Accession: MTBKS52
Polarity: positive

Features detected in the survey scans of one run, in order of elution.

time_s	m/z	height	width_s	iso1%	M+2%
914	495.450	2.0e1	3	-	-
914	101.506	4.7e1	13	-	-
914	138.971	4.4e1	3	-	-
914	492.443	3.7e1	3	-	-
914	558.493	3.5e1	7	43	-
914	581.564	3.1e1	7	-	-
915	510.481	6.6e1	6	-	-
915	564.530	6.5e1	23	46	-
915	369.284	4.7e1	5	-	-
915	630.570	3.5e1	4	-	-
915	637.625	2.4e1	3	-	-
915	314.894	1.7e1	5	-	-
915	158.961	1.7e1	5	-	-
915	534.491	6.4e1	7	-	-
915	632.604	4.8e1	6	-	-
915	245.872	3.2e1	8	-	-
915	484.479	3.2e1	4	-	-
915	146.979	3.1e1	15	-	-
915	313.892	2.8e1	5	-	-
915	453.770	2.8e1	7	-	-
915	633.598	2.6e1	16	-	-
915	103.955	2.2e1	10	-	-
916	576.528	6.5e1	8	54	-
916	526.521	5.2e1	5	-	-
916	554.552	4.9e1	12	-	-
916	658.611	4.5e1	9	-	-
916	480.436	3.7e1	11	-	-
916	156.988	2.1e1	8	-	-
916	651.658	2.0e1	4	-	-
916	471.314	5.1e1	5	32	-
916	588.526	5.1e1	5	-	-
916	604.561	5.0e1	6	-	-
916	482.457	4.3e1	18	41	-
916	579.547	3.4e1	2	-	-
916	561.516	2.2e1	6	-	-
916	830.494	2.0e1	4	-	-
916	687.629	1.7e1	5	-	-
916	143.067	1.7e1	5	-	-
917	596.598	4.7e1	13	-	-
917	498.492	4.5e1	7	-	-
917	518.462	4.2e1	6	-	-
917	676.647	2.5e1	4	-	-
917	601.538	2.1e1	7	-	-
917	533.482	2.0e1	8	-	-
917	670.598	2.0e1	5	-	-
917	186.978	6.3e1	18	-	-
917	554.542	6.2e1	3	-	-
917	506.454	4.9e1	19	-	-
917	621.601	2.9e1	4	-	-
917	504.436	2.4e1	6	-	-
918	552.534	7.6e1	13	-	-
918	522.487	7.0e1	10	-	-
918	144.977	6.7e1	10	-	-
918	523.489	4.1e1	5	-	-
918	563.513	3.3e1	7	-	-
918	591.546	3.1e1	10	-	-
918	607.593	2.8e1	6	-	-
918	505.238	5.4e1	4	-	-
918	604.572	4.7e1	3	-	-
918	582.568	4.7e1	7	-	-
918	586.516	3.3e1	3	-	-
918	652.653	2.7e1	5	-	-
918	656.581	2.2e1	5	-	-
918	663.637	2.2e1	5	-	-
918	541.194	1.9e1	3	-	-
918	659.613	1.7e1	5	-	-
919	532.469	5.3e1	14	-	-
919	559.113	4.4e1	4	-	-
919	678.692	3.1e1	4	-	-
919	497.476	2.4e1	5	-	-
919	470.464	2.4e1	4	-	-
919	145.952	6.5e1	24	-	-
919	568.561	5.4e1	10	-	-
919	142.989	4.7e1	6	-	-
919	138.977	4.1e1	4	-	-
919	572.497	3.5e1	10	-	-
919	514.518	2.7e1	10	-	-
920	540.531	7.1e1	8	-	-
920	646.607	4.1e1	16	-	-
920	664.649	3.9e1	5	-	-
920	539.526	3.7e1	7	-	-
920	544.480	3.1e1	5	-	-
920	560.125	2.5e1	5	-	-
920	466.421	2.5e1	4	-	-
920	696.638	1.6e1	4	-	-
920	524.499	7.4e1	7	47	-
920	590.548	6.6e1	20	-	-
920	592.559	6.1e1	2	-	-
920	596.589	5.1e1	6	-	-
920	313.901	2.3e1	3	-	-
920	690.666	2.2e1	7	-	-
920	689.656	1.9e1	4	-	-
920	428.303	1.8e1	5	-	-
921	144.980	6.2e1	4	-	-
921	138.972	4.2e1	8	-	-
921	644.589	3.9e1	9	-	-
921	527.526	3.4e1	6	-	-
921	563.527	3.4e1	13	-	-
921	607.584	3.1e1	6	-	-
921	558.473	3.0e1	4	-	-
921	619.582	2.9e1	4	-	-
921	570.579	2.5e1	7	-	-
921	603.549	2.3e1	3	-	-
921	692.681	2.2e1	7	-	-
921	612.532	2.1e1	9	-	-
921	565.542	4.9e1	7	-	-
921	427.288	4.5e1	8	-	-
921	509.479	3.3e1	6	-	-
921	672.630	3.1e1	6	-	-
921	492.440	3.1e1	5	-	-
921	631.587	2.7e1	10	-	-
921	270.270	2.1e1	4	-	-
921	657.604	1.8e1	5	-	-
922	496.475	5.6e1	26	-	-
922	498.487	4.8e1	4	-	-
922	165.986	4.7e1	17	-	-
922	114.013	3.1e1	17	-	-
922	245.868	2.3e1	7	-	-
922	520.476	5.9e1	4	-	-
922	634.607	5.6e1	7	-	-
922	648.621	5.0e1	16	-	-
922	581.568	3.5e1	7	-	-
922	518.453	3.3e1	5	-	-
922	587.514	2.5e1	3	-	-
922	313.269	2.3e1	8	-	-
923	508.472	6.3e1	6	-	-
923	157.079	5.9e1	19	-	-
923	600.520	4.5e1	4	-	-
923	505.239	4.4e1	11	-	-
923	611.618	3.1e1	10	-	-
923	542.554	3.0e1	4	-	-
923	682.623	1.7e1	4	-	-
923	594.580	6.7e1	10	-	-
923	608.590	6.1e1	13	-	-
923	145.950	4.7e1	4	-	-
923	595.589	4.2e1	4	-	-
923	565.531	4.2e1	11	-	-
923	670.611	2.2e1	4	-	-
923	158.960	1.7e1	5	-	-
924	101.505	4.5e1	19	-	-
924	561.512	4.4e1	5	-	-
924	647.602	2.3e1	5	-	-
924	704.688	2.0e1	5	-	-
924	427.295	5.4e1	3	-	-
924	537.500	3.8e1	5	-	-
924	513.500	2.4e1	3	-	-
924	313.899	1.8e1	9	-	-
925	568.564	6.6e1	6	-	-
925	554.554	6.1e1	5	-	-
925	579.555	4.4e1	4	-	-
925	484.471	3.9e1	4	-	-
925	103.957	2.7e1	7	-	-
925	597.596	2.4e1	5	-	-
925	117.960	2.4e1	9	-	-
925	612.621	2.0e1	6	-	-
925	522.490	7.9e1	12	-	-
925	553.533	3.9e1	8	-	-
925	649.627	2.8e1	6	-	-
925	686.643	2.3e1	5	-	-
925	519.465	1.7e1	5	-	-
926	618.572	6.5e1	10	-	-
926	520.469	6.3e1	5	-	-
926	664.648	3.7e1	5	-	-
926	245.873	3.1e1	5	-	-
926	521.481	2.5e1	4	-	-
926	497.477	2.3e1	5	-	-
926	325.255	2.2e1	4	-	-
926	560.504	6.2e1	22	-	-
926	525.512	4.5e1	6	-	-
926	630.581	4.4e1	30	-	-
926	146.977	3.6e1	23	-	-
926	575.522	3.4e1	7	-	-
926	456.435	2.0e1	8	-	-
927	546.488	5.0e1	18	-	-
927	494.455	3.7e1	7	-	-
927	684.626	2.5e1	7	-	-
928	590.552	7.4e1	4	-	-
928	554.545	7.0e1	3	47	-
928	636.623	5.9e1	8	57	-
928	492.437	3.6e1	8	-	-
928	556.578	2.9e1	3	-	-
928	223.985	5.5e1	10	22	-
928	383.267	4.9e1	3	-	-
928	553.543	3.8e1	4	-	-
928	535.488	3.5e1	5	-	-
928	800.512	3.4e1	5	-	-
929	548.506	7.1e1	5	-	-
929	638.643	3.9e1	2	-	-
929	561.515	2.8e1	3	-	-
929	625.633	2.5e1	9	-	-
929	284.905	2.2e1	3	-	-
929	622.609	7.5e1	22	-	-
929	508.478	6.5e1	4	46	-
929	498.496	5.7e1	8	-	-
929	648.635	5.5e1	6	-	-
929	631.582	3.3e1	12	-	-
929	626.576	3.2e1	6	-	-
930	582.573	7.4e1	5	-	-
930	512.506	5.8e1	25	-	-
930	596.598	5.7e1	6	-	-
